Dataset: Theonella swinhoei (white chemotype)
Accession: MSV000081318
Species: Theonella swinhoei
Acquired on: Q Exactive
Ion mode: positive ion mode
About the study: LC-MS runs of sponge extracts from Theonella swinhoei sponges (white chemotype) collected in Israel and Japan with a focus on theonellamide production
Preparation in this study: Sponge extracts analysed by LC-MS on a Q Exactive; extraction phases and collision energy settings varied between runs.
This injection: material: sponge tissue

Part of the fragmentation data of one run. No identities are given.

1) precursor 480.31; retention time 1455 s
325.2732 (100%)
326.2768 (26%)
168.0781 (12%)
104.1075 (9%)
339.2903 (8%)
156.0423 (3%)
311.2577 (2%)

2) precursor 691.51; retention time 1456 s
549.4872 (100%)
550.4906 (54%)
551.4930 (13%)
239.2366 (5%)
237.2209 (5%)
109.1015 (5%)
183.1378 (4%)
121.1012 (4%)
223.1692 (4%)
135.1167 (4%)
97.0641 (3%)
107.0858 (3%)
123.0805 (3%)
123.1170 (3%)
311.2579 (3%)
99.0807 (3%)
149.1325 (2%)
119.0858 (2%)
155.1073 (2%)
280.2639 (2%)
263.2003 (2%)

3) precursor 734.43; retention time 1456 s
691.4379 (100%)
691.9396 (89%)
692.4405 (46%)
107.9670 (38%)
692.9431 (18%)
409.0230 (4%)
693.4467 (4%)
495.3322 (4%)
707.4037 (4%)
549.3248 (3%)

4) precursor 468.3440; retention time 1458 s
104.1073 (100%)
327.2886 (52%)
468.3447 (17%)
184.0731 (15%)
328.2925 (13%)
105.1107 (4%)
326.2778 (4%)
86.0970 (4%)
72.0814 (3%)
313.2724 (3%)
62.0607 (2%)
95.0859 (2%)
125.0000 (2%)
71.0862 (2%)
109.1015 (2%)
83.0861 (2%)
58.0658 (2%)

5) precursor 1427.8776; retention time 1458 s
1360.8903 (100%)
1359.8865 (89%)
1361.8916 (39%)
723.3746 (19%)
395.1131 (8%)
705.3621 (6%)
805.4186 (5%)
813.4775 (5%)
367.1556 (5%)
724.3795 (5%)
725.3801 (5%)
345.0777 (4%)
691.4395 (4%)
295.0622 (4%)
1031.5464 (3%)
396.1195 (3%)
806.4144 (3%)
391.1566 (3%)
495.3279 (3%)
495.2413 (3%)

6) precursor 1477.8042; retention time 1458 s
1360.8903 (100%)
1359.8879 (75%)
1361.8954 (37%)
1362.8977 (11%)
691.4357 (4%)

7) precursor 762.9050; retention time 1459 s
691.4389 (100%)
707.4020 (55%)
691.9384 (46%)
708.4035 (27%)
723.3709 (20%)
692.4373 (19%)
107.9670 (16%)
725.3738 (15%)
575.5020 (15%)
165.9251 (14%)
485.2199 (13%)
183.1379 (13%)
382.1637 (11%)
409.0228 (8%)
715.8898 (7%)
709.4083 (7%)
718.3736 (7%)
381.1648 (7%)
381.6645 (7%)
536.2482 (6%)
501.2282 (6%)
692.9463 (6%)

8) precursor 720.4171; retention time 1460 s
691.4383 (100%)
691.9387 (76%)
692.4406 (51%)
564.5061 (20%)
549.4886 (15%)
692.9432 (12%)
578.5216 (9%)
718.3741 (9%)
183.1379 (8%)
495.3278 (8%)
565.5117 (8%)
700.3617 (6%)
135.1164 (5%)
563.5062 (3%)
668.3353 (3%)
109.1016 (2%)
223.1682 (2%)
390.1109 (2%)
682.4332 (2%)
579.5234 (2%)

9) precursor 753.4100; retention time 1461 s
691.4379 (100%)
691.9399 (48%)
707.4020 (34%)
373.1783 (31%)
423.2051 (29%)
493.2463 (25%)
423.7077 (17%)
708.4091 (16%)
718.3774 (14%)
382.1844 (13%)
373.6803 (13%)
493.7503 (12%)
692.4391 (11%)
707.8981 (9%)
495.3305 (8%)
183.1382 (7%)
700.3650 (7%)
550.8054 (6%)
719.3801 (5%)
445.2178 (5%)
374.1828 (4%)
494.2493 (4%)

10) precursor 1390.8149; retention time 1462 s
395.1144 (100%)
723.3746 (49%)
394.1080 (39%)
345.0780 (32%)
295.0629 (31%)
396.1190 (29%)
438.1328 (25%)
263.0368 (21%)
805.4145 (20%)
740.3772 (18%)
363.0880 (18%)
1031.5328 (15%)
391.1546 (14%)
433.1663 (13%)
411.1821 (13%)
409.1674 (13%)
1013.5233 (12%)
705.3624 (12%)
281.0466 (7%)
1359.8898 (7%)
1360.8936 (7%)
537.2137 (7%)

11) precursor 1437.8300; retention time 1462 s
723.3746 (100%)
805.4150 (36%)
705.3657 (29%)
724.3779 (27%)
395.1137 (27%)
367.1562 (20%)
295.0615 (17%)
391.1559 (16%)
1360.8702 (15%)
1361.8832 (14%)
1013.5203 (13%)
617.2815 (12%)
491.2086 (11%)
806.4239 (10%)
1359.8933 (7%)
469.2213 (7%)
495.2422 (6%)
327.1222 (6%)
345.0776 (6%)
473.1995 (6%)
263.0365 (6%)
409.1651 (6%)

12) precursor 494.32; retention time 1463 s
184.0731 (100%)
104.1073 (14%)
325.2739 (14%)
353.3052 (13%)
339.2894 (10%)
168.0786 (6%)
170.0577 (5%)
494.3263 (3%)
72.0815 (3%)
86.0971 (3%)
476.3064 (3%)
354.3073 (3%)
185.0762 (2%)
340.2941 (2%)

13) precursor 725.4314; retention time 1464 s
691.4380 (100%)
691.9396 (91%)
692.4413 (49%)
692.9426 (6%)
682.9355 (3%)
682.4355 (3%)
495.3298 (3%)
307.2241 (2%)

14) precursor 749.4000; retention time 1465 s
691.4383 (100%)
691.9384 (61%)
692.4415 (28%)
577.5185 (25%)
138.9063 (22%)
578.5220 (11%)
707.4006 (8%)
140.9033 (8%)
692.9402 (3%)
423.2035 (3%)
184.0735 (3%)
307.2256 (3%)
708.4084 (2%)
682.4300 (2%)

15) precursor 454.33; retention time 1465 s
58.0659 (100%)
313.2729 (83%)
314.2764 (22%)
299.2568 (16%)
115.0864 (6%)
300.2608 (3%)
57.0707 (3%)
71.0862 (3%)
313.2364 (3%)
62.0607 (3%)
76.0763 (2%)
95.0860 (2%)
109.1013 (2%)
85.1017 (2%)
312.2609 (2%)

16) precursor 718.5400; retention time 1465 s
691.4382 (100%)
691.9401 (65%)
563.5023 (47%)
692.4411 (44%)
576.5063 (34%)
577.5140 (21%)
564.5071 (19%)
707.4059 (12%)
692.9421 (9%)
578.5165 (7%)
495.3248 (7%)
575.5016 (6%)
708.4055 (6%)
699.9199 (5%)
699.4179 (5%)
591.3853 (4%)
693.4431 (4%)
407.2028 (4%)
135.1166 (4%)
451.2332 (3%)

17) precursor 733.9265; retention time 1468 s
691.4381 (100%)
691.9399 (87%)
692.4410 (49%)
107.9670 (37%)
692.9432 (9%)
693.4459 (4%)
549.3188 (4%)
495.3275 (3%)
682.4324 (3%)
550.3231 (2%)

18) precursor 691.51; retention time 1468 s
549.4871 (100%)
550.4905 (58%)
551.4949 (14%)
237.2209 (5%)
239.2359 (5%)
223.1695 (5%)
183.1376 (5%)
121.1013 (5%)
109.1015 (4%)
135.1169 (4%)
123.1168 (3%)
311.2588 (3%)
149.1325 (3%)
682.9355 (3%)
682.4301 (3%)
97.0650 (3%)
495.3292 (3%)
99.0808 (3%)
280.2637 (3%)
549.8270 (3%)
123.0802 (3%)
137.1324 (3%)

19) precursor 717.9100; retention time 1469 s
691.4382 (100%)
691.9395 (60%)
575.5034 (37%)
692.4423 (35%)
563.5029 (31%)
576.5073 (27%)
577.5146 (17%)
707.4023 (13%)
699.4185 (6%)
699.9178 (5%)
495.3275 (5%)
708.4058 (5%)
564.5065 (4%)
265.2523 (4%)
692.9410 (4%)
369.1932 (4%)
407.2043 (3%)
549.3229 (3%)
591.3825 (3%)
351.1816 (3%)
693.4459 (3%)
149.1324 (3%)

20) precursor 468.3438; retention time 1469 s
104.1073 (100%)
327.2887 (47%)
468.3445 (16%)
184.0733 (13%)
328.2924 (12%)
105.1109 (5%)
86.0970 (4%)
313.2726 (4%)
326.2773 (4%)
125.0000 (3%)
92.1072 (2%)

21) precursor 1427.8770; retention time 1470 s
1359.8883 (100%)
1360.8916 (79%)
723.3774 (31%)
395.1140 (15%)
805.4123 (9%)
705.3626 (9%)
295.0614 (8%)
724.3765 (7%)
367.1550 (6%)
263.0353 (3%)
691.4402 (3%)
394.1065 (3%)
741.3757 (3%)
391.1587 (3%)
813.4673 (3%)
722.3802 (3%)
345.0769 (3%)
1075.6543 (3%)
438.1342 (3%)
1031.5488 (2%)
806.4294 (2%)
495.2388 (2%)

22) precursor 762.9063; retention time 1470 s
691.9402 (100%)
691.4384 (95%)
692.4402 (35%)
707.4004 (28%)
165.9254 (26%)
107.9671 (17%)
575.5007 (16%)
381.1655 (12%)
708.4045 (11%)
551.2590 (10%)
723.3754 (6%)
183.1384 (5%)
552.2652 (5%)
352.1443 (5%)
409.0227 (5%)
382.1664 (5%)
485.7198 (5%)
725.3760 (5%)
502.2369 (4%)
372.1585 (4%)
167.9211 (4%)
367.1526 (4%)

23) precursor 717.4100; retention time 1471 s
691.4383 (100%)
575.5031 (63%)
691.9397 (61%)
576.5062 (35%)
563.5035 (35%)
692.4413 (17%)
577.5143 (15%)
707.4017 (15%)
708.4059 (9%)
699.9245 (7%)
699.4223 (6%)
495.3290 (5%)
407.2056 (4%)
237.2210 (4%)
109.1016 (3%)
121.1012 (3%)
717.4091 (3%)
700.4193 (3%)
682.4322 (3%)

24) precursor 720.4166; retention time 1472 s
691.4386 (100%)
691.9401 (77%)
692.4414 (43%)
692.9457 (11%)
564.5065 (9%)
549.4861 (8%)
495.3319 (6%)
578.5251 (5%)
565.5112 (4%)
183.1373 (3%)
563.5033 (3%)
682.4348 (2%)

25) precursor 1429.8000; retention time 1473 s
1360.8925 (100%)
1361.8997 (49%)
1359.8798 (41%)
723.3784 (31%)
724.3776 (25%)
395.1131 (24%)
725.3762 (7%)
1362.8827 (7%)
367.1569 (7%)
396.1229 (6%)
805.4058 (5%)
345.0781 (5%)
1360.5940 (4%)
356.9185 (4%)
702.6403 (4%)
295.0615 (4%)
349.9064 (4%)
121.9044 (4%)

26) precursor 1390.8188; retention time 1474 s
395.1139 (100%)
295.0627 (36%)
723.3728 (29%)
345.0769 (28%)
396.1168 (27%)
394.1040 (21%)
438.1332 (17%)
740.3773 (14%)
263.0367 (14%)
411.1824 (14%)
433.1664 (11%)
724.3818 (11%)
722.3710 (7%)
391.1554 (7%)
363.0883 (6%)
1013.5273 (6%)
537.2180 (5%)
705.3609 (5%)
362.0833 (5%)
339.0921 (5%)
805.4205 (5%)
287.0942 (5%)

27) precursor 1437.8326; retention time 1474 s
723.3743 (100%)
705.3617 (37%)
805.4100 (34%)
724.3701 (30%)
395.1154 (25%)
411.1817 (23%)
1031.5249 (22%)
1361.8840 (20%)
367.1574 (19%)
295.0617 (10%)
617.2757 (10%)
675.3245 (9%)
491.2068 (9%)
806.4180 (9%)
1360.8772 (8%)
345.0775 (8%)
495.2394 (8%)
687.3546 (8%)
1013.5203 (7%)
391.1566 (7%)
351.1223 (6%)
741.3796 (6%)

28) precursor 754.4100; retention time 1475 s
691.4382 (100%)
691.9396 (78%)
692.4393 (33%)
707.4047 (12%)
382.1844 (11%)
423.2035 (10%)
423.7058 (10%)
493.2454 (10%)
373.1800 (9%)
493.7465 (8%)
708.3985 (8%)
495.3298 (4%)
373.6810 (4%)
500.2585 (3%)
429.7061 (3%)
692.9398 (3%)
527.2593 (3%)
363.1761 (3%)
718.3798 (3%)
183.1382 (3%)
707.9140 (3%)
374.1761 (2%)

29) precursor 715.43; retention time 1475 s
575.5023 (100%)
707.4034 (26%)
688.4326 (15%)
688.9299 (15%)
708.4064 (12%)
183.1379 (9%)
689.4062 (8%)
149.1332 (5%)
691.4401 (3%)
155.1067 (3%)
123.0806 (3%)
237.2208 (3%)
461.2561 (3%)
329.1855 (2%)
690.4031 (2%)
709.4083 (2%)
657.3689 (2%)
267.2337 (2%)
147.1165 (2%)
673.4257 (2%)

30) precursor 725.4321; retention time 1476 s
691.4382 (100%)
691.9396 (95%)
692.4412 (49%)
692.9420 (17%)

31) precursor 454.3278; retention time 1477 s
58.0659 (100%)
313.2733 (89%)
314.2768 (22%)
299.2580 (22%)
115.0866 (9%)
300.2600 (4%)
312.2603 (4%)
109.1019 (3%)
83.0860 (3%)
81.0702 (3%)
62.0609 (3%)
413.2643 (3%)
72.0815 (3%)
59.0691 (3%)
57.0706 (2%)
71.0864 (2%)
214.7885 (2%)
92.1077 (2%)
273.9747 (2%)
242.9527 (2%)
69.0706 (2%)
112.8502 (2%)

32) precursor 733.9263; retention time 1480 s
691.4382 (100%)
691.9395 (84%)
692.4413 (46%)
107.9670 (40%)
692.9431 (12%)
682.4335 (3%)

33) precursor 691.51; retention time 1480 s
549.4875 (100%)
550.4913 (60%)
551.4946 (14%)
183.1383 (6%)
109.1015 (5%)
223.1692 (5%)
495.3287 (5%)
107.0858 (5%)
237.2212 (5%)
123.1169 (4%)
682.4361 (4%)
682.9362 (4%)
307.2229 (4%)
549.3187 (4%)
311.2586 (4%)
135.1169 (4%)
121.1015 (4%)
97.0653 (4%)
99.0806 (4%)
149.1325 (2%)
280.2632 (2%)
137.1326 (2%)

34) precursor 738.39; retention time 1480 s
549.4868 (100%)
550.4919 (57%)
485.2196 (11%)
381.1630 (10%)
501.2299 (9%)
485.7209 (7%)
337.1015 (6%)
387.1277 (6%)
707.3970 (6%)
395.1165 (6%)
379.1378 (6%)
371.1153 (5%)
183.1385 (5%)
155.0034 (5%)
200.9007 (5%)
194.1287 (4%)

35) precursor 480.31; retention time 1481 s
325.2730 (100%)
326.2763 (23%)
168.0783 (21%)
104.1072 (8%)
92.0996 (7%)
339.2877 (6%)
461.4291 (6%)
311.2588 (5%)
95.0862 (4%)
232.0434 (3%)
94.9286 (3%)
109.0332 (3%)
110.1264 (3%)

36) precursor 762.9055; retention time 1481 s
691.4389 (100%)
691.9397 (70%)
692.4414 (23%)
165.9250 (20%)
707.4020 (19%)
107.9670 (18%)
575.5023 (10%)
708.4027 (7%)
381.1646 (6%)
501.2293 (5%)
337.1686 (4%)
723.3701 (4%)
183.1383 (3%)
535.2543 (3%)
376.8925 (3%)
296.2408 (3%)
109.1023 (3%)

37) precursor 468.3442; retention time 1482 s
104.1073 (100%)
327.2888 (58%)
468.3443 (18%)
328.2923 (17%)
184.0735 (15%)
86.0970 (3%)
92.0991 (2%)
95.0859 (2%)
72.0816 (2%)
105.1109 (2%)
326.2760 (2%)
83.0858 (2%)

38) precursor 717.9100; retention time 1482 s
691.4382 (100%)
691.9408 (52%)
692.4409 (33%)
575.5030 (25%)
563.5038 (20%)
576.5055 (19%)
707.4033 (13%)
699.4184 (8%)
577.5134 (7%)
708.4039 (5%)
495.3286 (4%)
699.9226 (4%)
692.9384 (4%)
564.5082 (2%)
121.1011 (2%)

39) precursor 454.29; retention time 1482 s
313.2731 (100%)
299.2585 (29%)
314.2764 (25%)
413.2675 (5%)
115.0873 (4%)
313.3392 (3%)
399.8957 (3%)
356.4091 (3%)
76.0759 (2%)

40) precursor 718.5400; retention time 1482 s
691.4378 (100%)
691.9397 (70%)
692.4413 (45%)
563.5021 (30%)
576.5076 (16%)
577.5141 (14%)
564.5065 (12%)
692.9418 (12%)
707.4055 (9%)
578.5179 (5%)
708.4037 (5%)
693.4440 (5%)
575.5004 (5%)
495.3286 (3%)
699.9308 (3%)
682.9326 (2%)
451.2362 (2%)
699.4196 (2%)
407.2071 (2%)

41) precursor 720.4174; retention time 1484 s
691.4379 (100%)
691.9387 (66%)
692.4411 (51%)
692.9423 (14%)
564.5043 (11%)
693.4467 (7%)
549.4873 (6%)
495.3299 (2%)

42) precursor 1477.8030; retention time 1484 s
1360.8932 (100%)
1359.8893 (86%)
1361.9071 (33%)
1362.8895 (7%)
1200.0203 (5%)
396.8906 (4%)
723.9005 (4%)
395.1112 (4%)
247.1414 (4%)
984.7305 (4%)
927.8602 (4%)
137.1251 (3%)

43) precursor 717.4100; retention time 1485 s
691.4393 (100%)
691.9388 (62%)
575.5037 (55%)
563.5024 (32%)
576.5076 (32%)
692.4413 (22%)
707.4057 (15%)
577.5186 (14%)
708.4054 (8%)
699.4207 (4%)
495.3293 (4%)
689.4164 (3%)
109.1012 (3%)
99.0809 (2%)
121.1014 (2%)
407.2048 (2%)
365.1996 (2%)
149.1323 (2%)

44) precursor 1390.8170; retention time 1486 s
395.1143 (100%)
396.1189 (32%)
295.0635 (28%)
394.1072 (24%)
438.1324 (23%)
345.0775 (19%)
723.3729 (19%)
805.4177 (16%)
363.0874 (9%)
263.0373 (9%)
1013.5206 (8%)
1031.5288 (8%)
705.3603 (8%)
411.1823 (7%)
1014.5237 (7%)
1032.5410 (7%)
433.1663 (7%)
724.3705 (6%)
391.1569 (6%)
495.2415 (6%)
740.3929 (6%)
450.1779 (6%)

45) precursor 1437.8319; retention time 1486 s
723.3748 (100%)
805.4214 (31%)
705.3640 (21%)
367.1575 (19%)
395.1160 (17%)
724.3787 (16%)
617.2758 (9%)
295.0614 (9%)
1013.5262 (8%)
806.4202 (7%)
391.1559 (7%)
385.1687 (6%)
465.2258 (6%)
1014.5150 (6%)
203.2312 (5%)
274.1645 (4%)

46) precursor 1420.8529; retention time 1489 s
1360.8884 (100%)
1361.9054 (84%)
1362.8896 (66%)
1359.8998 (34%)
451.2359 (26%)
807.4505 (24%)
495.2644 (17%)
1363.8937 (15%)
393.1929 (15%)
808.4610 (7%)
299.1166 (7%)
353.1627 (5%)
411.2063 (5%)
1320.5858 (5%)
895.8962 (5%)
756.6682 (4%)
657.3600 (4%)
1122.2733 (4%)
195.8614 (4%)
394.1957 (4%)
195.8159 (4%)
337.1680 (4%)

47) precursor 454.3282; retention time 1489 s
58.0659 (100%)
313.2731 (75%)
314.2759 (19%)
299.2565 (15%)
115.0869 (6%)
237.9797 (3%)
57.0708 (3%)
244.8348 (3%)
95.0863 (3%)
299.8527 (3%)
53.0472 (3%)
51.9369 (3%)

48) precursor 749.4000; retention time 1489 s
691.4377 (100%)
691.9398 (68%)
692.4395 (34%)
577.5184 (33%)
138.9061 (22%)
578.5211 (7%)
714.3209 (6%)
220.0466 (6%)
184.0719 (6%)
615.4516 (6%)
585.2998 (5%)

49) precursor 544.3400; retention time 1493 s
184.0732 (100%)
485.2620 (42%)
146.9820 (33%)
86.0973 (13%)
92.0997 (12%)
104.1071 (12%)
544.3417 (11%)
486.2687 (10%)
339.2895 (9%)
372.9965 (6%)
468.0614 (6%)

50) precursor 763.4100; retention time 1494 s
691.4391 (100%)
691.9410 (84%)
692.4457 (56%)
575.5022 (29%)
165.9255 (16%)
107.9668 (11%)
707.4040 (10%)
595.8650 (8%)
427.7801 (7%)

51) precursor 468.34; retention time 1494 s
104.1073 (100%)
327.2889 (94%)
468.3444 (33%)
328.2921 (22%)
184.0732 (12%)
326.2758 (4%)
95.0853 (3%)
221.1327 (2%)
463.7686 (2%)
111.8419 (2%)

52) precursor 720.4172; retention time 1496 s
691.4354 (100%)
691.9402 (89%)
692.4418 (51%)
564.5055 (23%)
692.9399 (21%)
549.4920 (13%)
303.1621 (11%)
650.4847 (11%)
262.3059 (10%)

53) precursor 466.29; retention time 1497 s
325.2735 (100%)
311.2580 (26%)
326.2762 (21%)
92.1062 (20%)
70.0654 (5%)
166.9534 (5%)
74.1034 (4%)
